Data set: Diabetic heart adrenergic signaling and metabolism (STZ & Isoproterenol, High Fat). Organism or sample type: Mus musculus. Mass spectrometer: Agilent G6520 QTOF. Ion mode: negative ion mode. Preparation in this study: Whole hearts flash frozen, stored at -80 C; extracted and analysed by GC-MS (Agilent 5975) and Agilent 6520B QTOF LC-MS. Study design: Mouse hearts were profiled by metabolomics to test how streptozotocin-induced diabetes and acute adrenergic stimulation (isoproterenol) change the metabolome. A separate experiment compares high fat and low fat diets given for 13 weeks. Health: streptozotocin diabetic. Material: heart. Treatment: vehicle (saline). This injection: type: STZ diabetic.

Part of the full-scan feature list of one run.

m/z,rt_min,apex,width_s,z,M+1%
912.030,8.49,1.9e3,46,-,-
790.500,8.49,1.3e3,16,1,67
398.004,8.49,1.0e3,20,-,-
893.562,8.49,9.2e2,21,-,-
772.501,8.49,7.9e2,10,-,-
192.026,8.50,1.0e3,9,-,-
423.085,8.52,3.3e3,16,1,24
899.537,8.52,3.1e3,59,-,-
422.086,8.52,1.2e3,15,-,-
1024.064,8.54,1.2e3,10,-,-
398.007,8.54,1.0e3,11,-,-
211.070,8.54,9.6e2,8,-,-
130.988,8.54,7.9e2,18,-,-
329.234,8.54,7.8e2,14,-,-
931.560,8.55,1.3e3,41,-,-
900.540,8.57,1.8e3,56,1,49
341.076,8.57,1.4e3,11,-,-
791.495,8.57,1.0e3,30,-,-
891.537,8.59,2.5e3,57,-,-
131.076,8.59,8.9e2,6,-,-
192.053,8.60,1.2e3,10,-,-
202.102,8.64,8.8e2,16,-,-
131.080,8.65,1.5e3,7,-,-
790.494,8.65,1.4e3,37,-,-
1025.040,8.65,1.1e3,7,-,-
808.985,8.65,8.3e2,9,-,-
210.037,8.69,2.3e3,13,-,-
204.061,8.69,1.1e3,14,-,-
421.211,8.69,8.0e2,7,-,-
1065.067,8.70,8.0e2,11,-,-
376.024,8.72,3.5e3,40,-,-
1023.996,8.72,3.2e3,6,-,-
627.049,8.72,2.9e3,30,-,-
628.045,8.72,2.0e3,38,-,-
1000.586,8.72,8.8e2,25,-,-
252.013,8.74,1.6e3,23,-,-
282.242,8.74,1.2e3,12,-,-
1128.094,8.77,2.2e3,31,1,32
1003.081,8.77,2.1e3,31,1,28
1073.583,8.77,1.8e3,36,-,-
503.034,8.79,3.1e3,38,1,15
1046.994,8.79,1.4e3,30,-,-
1025.048,8.80,1.1e3,7,-,-
130.082,8.80,1.0e3,39,-,-
253.010,8.80,9.9e2,25,-,-
880.068,8.80,9.1e2,35,-,-
172.093,8.82,1.9e3,12,-,-
1001.895,8.82,1.7e3,11,-,-
999.899,8.82,1.5e3,9,-,-
64.969,8.82,8.2e2,20,-,-
1198.097,8.84,3.0e3,34,-,-
1135.591,8.84,2.2e3,35,1,103
1064.591,8.84,1.3e3,23,-,-
936.583,8.84,1.0e3,20,1,85
1189.102,8.85,3.4e3,29,-,-
158.078,8.85,1.4e3,13,-,-
754.059,8.85,1.3e3,33,-,-
999.588,8.85,1.1e3,28,-,-
1073.085,8.85,1.1e3,33,1,89
227.194,8.85,8.3e2,27,-,-
1137.089,8.87,2.2e3,37,-,-
1127.597,8.87,1.1e3,30,-,-
1074.582,8.90,1.1e3,35,-,-
1065.068,8.90,8.3e2,5,-,-
1136.089,8.92,3.8e3,33,-,-
1072.586,8.92,2.1e3,33,-,-
1135.090,8.93,3.1e3,35,-,-
1199.097,8.95,3.1e3,35,-,-
775.039,8.95,2.3e3,47,-,-
1146.581,8.95,9.8e2,24,-,-
808.494,8.95,8.6e2,64,-,-
1148.077,8.97,3.6e3,42,1,32
1025.064,8.97,1.3e3,18,-,-
1137.587,8.97,1.3e3,38,-,-
74.022,8.98,9.1e2,54,-,-
121.026,9.02,1.2e3,10,-,-
1047.012,9.02,1.2e3,8,-,-
1147.575,9.02,8.4e2,28,1,51
1147.081,9.03,3.2e3,39,-,-
592.344,9.03,9.4e2,11,-,-
1170.059,9.05,2.0e3,12,-,-
525.015,9.05,1.3e3,51,-,-
461.195,9.05,9.9e2,9,-,-
1159.966,9.05,9.9e2,215,-,-
1082.588,9.05,8.1e2,19,1,102
922.025,9.07,7.9e2,8,-,-
797.019,9.08,1.2e3,12,-,-
265.042,9.08,9.8e2,8,-,-
1168.060,9.10,3.6e3,14,1,34
1190.045,9.10,2.4e3,11,1,35
934.011,9.10,8.3e2,17,-,-
749.511,9.12,9.8e2,25,-,-
750.520,9.12,8.0e2,57,-,-
1065.030,9.13,4.3e3,11,1,37
808.998,9.13,1.6e3,13,-,-
292.978,9.13,1.4e3,14,-,-
205.013,9.13,9.9e2,4,-,-
288.966,9.13,8.1e2,13,-,-
176.034,9.15,4.3e3,12,1,19
265.038,9.15,9.5e2,16,-,-
134.054,9.15,8.8e2,9,-,-
1087.009,9.17,3.6e3,9,1,27
558.974,9.17,2.3e3,15,-,-
959.581,9.17,1.4e3,23,-,-
820.503,9.17,1.0e3,16,1,53
543.204,9.17,7.8e2,10,-,-
689.995,9.18,4.0e3,10,1,19
962.000,9.18,3.2e3,9,1,29
173.112,9.18,1.6e3,12,-,-
830.978,9.18,1.1e3,12,-,-
588.033,9.18,1.1e3,14,-,-
223.068,9.18,8.7e2,36,-,-
274.993,9.18,7.8e2,23,-,-
983.978,9.20,3.8e3,12,1,21
206.005,9.20,2.6e3,54,-,-
237.081,9.20,2.3e3,16,-,-
1108.994,9.20,2.1e3,8,1,36
580.956,9.20,2.1e3,12,1,31
1130.973,9.20,1.6e3,9,-,-
310.988,9.20,1.4e3,17,-,-
145.984,9.20,1.1e3,21,-,-
241.970,9.20,8.5e2,12,-,-
874.941,9.20,8.1e2,4,-,-
163.994,9.22,4.0e3,23,-,-
733.028,9.22,2.9e3,9,-,-
1005.965,9.22,2.5e3,8,1,38
701.459,9.22,2.1e3,30,1,51
433.964,9.22,1.3e3,16,-,-
1152.954,9.22,1.3e3,7,-,-
771.931,9.22,1.2e3,9,-,-
727.953,9.22,1.2e3,12,-,-
1132.971,9.22,1.0e3,8,-,-
313.003,9.22,8.7e2,9,-,-
852.961,9.22,8.4e2,13,-,-
593.353,9.22,7.9e2,43,-,-
461.026,9.23,2.0e3,11,-,-
1179.517,9.23,1.4e3,16,1,83
959.953,9.23,1.3e3,172,-,-
916.929,9.23,1.3e3,8,-,-
880.022,9.23,1.3e3,11,-,-
907.529,9.23,8.2e2,10,-,-
600.484,9.23,7.9e2,8,-,-
622.940,9.25,3.3e3,11,1,22
468.071,9.25,2.0e3,13,-,-
937.983,9.25,1.9e3,25,-,-
790.988,9.25,1.9e3,10,-,-
769.934,9.25,1.9e3,11,-,-
901.074,9.25,8.6e2,10,-,-
376.958,9.25,8.5e2,11,-,-
790.518,9.25,8.5e2,51,-,-
682.892,9.25,8.5e2,10,-,-
110.037,9.25,8.4e2,19,-,-
229.966,9.25,8.2e2,9,-,-
735.029,9.25,8.0e2,10,-,-
754.082,9.27,1.9e3,15,-,-
308.024,9.27,1.5e3,19,-,-
871.541,9.27,1.0e3,11,-,-
535.902,9.27,9.7e2,15,-,-
285.094,9.27,8.9e2,29,-,-
609.088,9.27,8.0e2,16,-,-
701.954,9.28,1.2e3,14,-,-
321.076,9.30,3.9e3,18,1,13
643.994,9.30,3.4e3,13,1,24
175.081,9.30,2.0e3,16,-,-
329.078,9.30,1.6e3,17,-,-
533.905,9.30,1.2e3,12,-,-
572.467,9.30,1.1e3,29,-,-
526.024,9.30,1.0e3,11,-,-
373.988,9.30,8.3e2,6,-,-
476.064,9.30,7.9e2,9,-,-
274.167,9.30,7.9e2,16,-,-
461.096,9.32,3.0e3,18,1,37
862.534,9.32,1.9e3,27,-,-
725.005,9.32,1.3e3,19,-,-
592.348,9.32,1.2e3,60,-,-
158.078,9.32,1.0e3,13,-,-
615.058,9.32,1.0e3,14,-,-
666.049,9.32,9.6e2,11,-,-
777.537,9.32,9.0e2,36,-,-
276.055,9.32,8.8e2,17,-,-
871.999,9.32,8.3e2,7,-,-
352.005,9.33,4.3e3,22,-,-
775.136,9.33,2.1e3,13,-,-
554.958,9.33,1.9e3,22,-,-
667.046,9.33,1.6e3,19,-,-
812.041,9.33,1.5e3,12,-,-
386.911,9.33,1.5e3,18,-,-
379.034,9.33,1.3e3,17,-,-
814.037,9.33,1.1e3,9,-,-
833.095,9.35,1.6e3,15,-,-
489.124,9.35,1.4e3,18,-,-
286.094,9.35,1.1e3,22,-,-
510.178,9.35,1.0e3,15,-,-
703.949,9.35,1.0e3,12,-,-
599.486,9.35,9.8e2,46,-,-
1001.140,9.35,9.4e2,13,-,-
269.095,9.35,8.9e2,9,-,-
665.048,9.37,3.6e3,16,-,-
520.053,9.37,3.0e3,19,-,-
649.204,9.37,2.5e3,13,-,-
409.962,9.37,2.3e3,22,-,-
891.055,9.37,1.1e3,14,-,-
708.092,9.37,8.8e2,4,-,-
869.999,9.37,8.1e2,11,-,-
686.103,9.38,4.2e3,16,-,-
482.080,9.38,3.8e3,23,-,-
1053.574,9.38,2.8e3,22,1,62
232.040,9.38,2.0e3,21,-,-
979.634,9.38,1.7e3,24,-,-
519.067,9.38,1.7e3,10,-,-
263.020,9.38,1.5e3,10,-,-
723.004,9.38,1.5e3,18,-,-
796.191,9.38,1.4e3,13,-,-
746.058,9.38,1.4e3,16,-,-
629.146,9.38,1.1e3,8,-,-
204.017,9.40,2.8e3,20,-,-
482.148,9.40,2.6e3,16,-,-
700.462,9.40,2.2e3,30,-,-
744.060,9.40,1.7e3,16,-,-
556.955,9.40,1.6e3,26,-,-
688.100,9.40,1.5e3,16,-,-
519.075,9.40,1.4e3,14,-,-
729.139,9.40,1.1e3,10,-,-
633.968,9.40,1.1e3,19,-,-
687.093,9.40,1.0e3,11,-,-
835.088,9.40,8.6e2,12,-,-
407.965,9.42,3.6e3,20,-,-
576.012,9.42,3.0e3,18,1,21
597.066,9.42,2.4e3,14,-,-
707.158,9.42,2.3e3,14,-,-
650.128,9.42,1.7e3,15,-,-
206.010,9.42,1.5e3,17,-,-
400.089,9.42,1.2e3,16,-,-
358.075,9.42,1.0e3,9,-,-
767.109,9.42,8.7e2,13,-,-
914.106,9.42,8.6e2,12,-,-
893.053,9.42,8.6e2,16,-,-
431.015,9.43,2.9e3,14,-,-
978.630,9.43,2.2e3,25,-,-
671.179,9.43,1.7e3,14,-,-
854.151,9.43,1.6e3,13,-,-
150.012,9.43,1.6e3,25,-,-
144.061,9.43,1.3e3,12,-,-
364.111,9.43,1.1e3,12,-,-
67.028,9.43,1.0e3,19,-,-
709.148,9.43,1.0e3,15,-,-
568.134,9.43,9.7e2,14,-,-
765.117,9.43,9.4e2,15,-,-
912.107,9.43,8.3e2,15,-,-
657.022,9.43,8.3e2,16,-,-
247.033,9.43,8.0e2,7,-,-
835.097,9.43,7.8e2,20,-,-
336.087,9.45,2.5e3,20,-,-
395.041,9.45,2.0e3,10,-,-
504.061,9.45,1.6e3,19,-,-
780.966,9.45,8.8e2,10,-,-
542.035,9.45,8.6e2,14,-,-
598.482,9.47,2.3e3,46,-,-
561.090,9.47,2.3e3,15,1,31
228.059,9.47,1.8e3,31,-,-
183.010,9.47,1.3e3,26,-,-
635.967,9.47,1.3e3,19,-,-
619.044,9.47,9.8e2,12,-,-
655.026,9.47,9.4e2,12,-,-
804.013,9.47,9.2e2,14,-,-
650.205,9.47,9.0e2,7,-,-
600.482,9.47,8.7e2,41,-,-
621.044,9.47,8.2e2,11,-,-
429.018,9.48,3.9e3,17,-,-
525.115,9.48,2.0e3,16,-,-
260.972,9.48,2.0e3,17,-,-
599.065,9.48,1.9e3,13,-,-
547.087,9.48,1.6e3,14,-,-
351.014,9.48,1.4e3,7,-,-
395.098,9.48,1.4e3,5,-,-
788.507,9.48,1.3e3,21,-,-
619.051,9.48,9.8e2,10,-,-
605.052,9.48,8.3e2,11,-,-
149.028,9.48,8.0e2,24,-,-
397.059,9.50,2.1e3,16,-,-
765.108,9.50,1.3e3,12,-,-
486.977,9.50,1.3e3,17,-,-
818.545,9.50,9.5e2,39,-,-
658.559,9.50,8.5e2,46,-,-
285.090,9.50,8.4e2,34,-,-
540.038,9.52,1.8e3,22,-,-
488.974,9.52,1.4e3,18,-,-
453.000,9.52,1.3e3,13,-,-
871.541,9.52,9.6e2,14,-,-
289.039,9.52,9.4e2,8,-,-
562.014,9.52,9.2e2,11,-,-
691.946,9.52,8.0e2,11,-,-
417.023,9.52,7.8e2,17,-,-
172.055,9.53,1.9e3,14,-,-
451.000,9.53,1.7e3,16,-,-
656.559,9.53,1.6e3,78,-,-
463.030,9.53,1.3e3,14,-,-
196.064,9.53,1.1e3,11,-,-
461.023,9.53,1.1e3,5,-,-
583.072,9.53,1.1e3,16,-,-
429.112,9.53,9.8e2,14,-,-
309.059,9.53,8.5e2,25,-,-
804.537,9.53,8.2e2,31,-,-
603.946,9.53,8.1e2,8,-,-
371.989,9.55,2.4e3,30,-,-
415.025,9.55,2.4e3,16,-,-
467.920,9.55,1.2e3,26,-,-
1111.541,9.55,7.8e2,8,-,-
264.987,9.56,3.4e3,21,-,-
103.036,9.56,2.5e3,17,-,-
455.015,9.56,1.3e3,19,-,-
828.968,9.56,9.5e2,61,-,-
472.982,9.56,9.3e2,10,-,-
306.990,9.56,8.2e2,16,-,-
330.958,9.58,3.6e3,24,-,-
312.992,9.58,2.6e3,15,-,-
354.022,9.58,1.7e3,25,-,-
256.228,9.58,1.6e3,69,-,-
465.923,9.58,9.8e2,23,-,-
429.114,9.58,9.0e2,25,-,-
266.985,9.60,1.3e3,18,-,-
429.946,9.60,1.2e3,21,-,-
373.987,9.60,1.1e3,15,-,-
469.931,9.60,9.6e2,35,-,-
282.953,9.61,1.8e3,19,-,-
378.961,9.61,1.6e3,23,-,-
322.945,9.61,1.1e3,15,-,-
284.951,9.61,9.3e2,8,-,-
431.943,9.61,9.1e2,14,-,-
145.985,9.61,9.1e2,24,-,-
370.948,9.63,1.8e3,25,-,-
388.914,9.63,1.7e3,25,-,-
411.978,9.63,1.5e3,14,-,-
332.953,9.63,1.2e3,18,-,-
519.094,9.63,9.7e2,11,-,-
599.217,9.63,9.0e2,48,-,-
233.037,9.63,8.9e2,7,-,-
277.209,9.63,8.7e2,18,-,-
204.057,9.63,8.5e2,14,-,-
590.235,9.65,3.0e3,18,1,35
967.526,9.65,2.5e3,47,-,-
405.144,9.65,2.1e3,65,-,-
289.044,9.65,1.1e3,7,-,-
907.509,9.66,1.8e3,39,1,61
436.920,9.66,1.5e3,23,-,-
248.964,9.66,1.1e3,81,-,-
428.908,9.66,1.1e3,20,-,-
446.867,9.66,8.4e2,18,-,-
612.217,9.66,7.9e2,14,-,-
198.956,9.68,1.4e3,48,-,-
390.912,9.68,9.7e2,29,-,-
118.968,9.68,8.0e2,12,-,-
138.051,9.70,1.1e3,13,-,-
375.919,9.70,9.2e2,22,-,-
393.885,9.71,1.6e3,26,-,-
229.964,9.71,1.3e3,23,-,-
142.016,9.71,9.8e2,41,-,-
535.905,9.71,9.1e2,21,-,-
406.146,9.71,9.0e2,37,-,-
804.529,9.71,8.8e2,19,-,-
968.529,9.73,1.6e3,36,1,60
172.953,9.73,1.4e3,25,-,-
494.877,9.73,1.0e3,11,-,-
418.955,9.73,9.5e2,27,-,-
434.918,9.73,9.1e2,15,-,-
228.057,9.73,8.7e2,13,-,-
777.533,9.73,8.0e2,40,-,-
287.922,9.75,3.1e3,28,-,-
269.956,9.75,1.7e3,25,-,-
335.925,9.75,1.6e3,12,-,-
246.972,9.75,1.5e3,12,-,-
476.914,9.75,1.0e3,19,-,-
272.079,9.75,9.9e2,20,-,-
289.050,9.75,8.9e2,5,-,-
395.886,9.76,9.8e2,15,-,-
138.938,9.76,8.9e2,29,-,-
152.933,9.76,8.1e2,15,-,-
156.950,9.78,1.4e3,29,-,-
944.492,9.78,1.4e3,78,-,-
546.266,9.78,1.2e3,20,1,34
329.914,9.78,1.0e3,13,-,-
458.816,9.78,9.2e2,22,-,-
539.126,9.80,1.3e3,10,-,-
524.285,9.81,3.9e3,18,1,27
347.879,9.81,1.4e3,27,-,-
385.870,9.81,1.1e3,17,-,-
451.846,9.83,9.5e2,13,-,-
829.481,9.83,8.3e2,34,-,-
207.054,9.85,3.4e3,8,-,-
294.895,9.85,2.8e3,21,-,-
176.977,9.85,2.7e3,48,-,-
286.882,9.85,2.7e3,25,-,-
400.857,9.85,1.5e3,18,-,-
335.928,9.85,1.4e3,21,-,-
231.975,9.85,1.4e3,20,-,-
288.881,9.85,1.2e3,26,-,-
327.913,9.86,1.7e3,29,-,-
289.924,9.86,1.6e3,26,-,-
222.924,9.86,1.6e3,22,-,-
334.887,9.86,1.6e3,19,-,-
